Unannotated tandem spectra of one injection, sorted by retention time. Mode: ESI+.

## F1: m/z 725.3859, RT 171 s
286.161 (100)
212.081 (64)
497.267 (61)
245.109 (36)
183.124 (27)
211.122 (25)
498.270 (19)
287.163 (16)
422.232 (16)
309.143 (13)

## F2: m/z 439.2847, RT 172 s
229.134 (100)
326.195 (57)
70.022 (21)
183.124 (20)
230.137 (16)
327.198 (12)
211.122 (12)
86.057 (12)
126.022 (9)
98.023 (8)

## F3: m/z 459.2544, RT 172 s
263.122 (100)
360.181 (60)
169.107 (33)
70.022 (23)
264.125 (20)
197.105 (17)
361.184 (16)
126.022 (10)
98.023 (8)
120.047 (6)

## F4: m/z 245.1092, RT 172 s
154.045 (100)
120.047 (86)
98.023 (23)
172.085 (18)
70.022 (17)
153.037 (14)
103.018 (11)
245.109 (7)
86.057 (6)
217.112 (6)

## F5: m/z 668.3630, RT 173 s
229.134 (100)
212.081 (54)
440.244 (33)
230.138 (14)
184.083 (13)
201.100 (11)
441.246 (9)
167.054 (9)
70.022 (8)
309.133 (8)

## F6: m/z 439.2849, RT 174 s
229.134 (100)
326.195 (56)
183.124 (29)
70.022 (21)
230.138 (16)
211.122 (15)
86.057 (14)
327.197 (12)
120.047 (10)
126.023 (9)

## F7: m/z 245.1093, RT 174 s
154.045 (100)
120.047 (90)
86.057 (40)
98.023 (23)
70.022 (19)
172.086 (14)
153.037 (12)
103.019 (11)
245.109 (7)
131.017 (6)

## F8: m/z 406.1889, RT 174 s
120.047 (100)
136.045 (80)
86.057 (43)
129.070 (25)
110.036 (21)
247.089 (16)
143.088 (15)
84.041 (14)
132.070 (12)
70.022 (11)

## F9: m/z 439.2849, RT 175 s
229.134 (100)
183.124 (69)
211.122 (46)
326.194 (45)
70.022 (30)
86.057 (22)
230.138 (17)
120.047 (12)
98.023 (10)
327.198 (10)

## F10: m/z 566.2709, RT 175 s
156.048 (100)
159.064 (66)
110.036 (51)
566.270 (29)
326.195 (14)
229.134 (14)
325.118 (13)
342.144 (13)
157.052 (10)
120.047 (9)

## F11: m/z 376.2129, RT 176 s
120.047 (100)
229.134 (97)
70.022 (37)
183.125 (19)
263.121 (17)
86.057 (17)
217.112 (13)
230.138 (11)
188.046 (11)
129.070 (11)

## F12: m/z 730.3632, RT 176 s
244.147 (100)
730.362 (74)
217.112 (27)
340.121 (21)
226.134 (16)
245.150 (14)
488.282 (14)
147.083 (12)
129.070 (10)
70.022 (9)

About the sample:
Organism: Paenibacillus
Instrument: impact HD
Medium: Nutrient Broth
Time: 96 h
Treatment: coffee extract
Material: bacterial culture extract
Title: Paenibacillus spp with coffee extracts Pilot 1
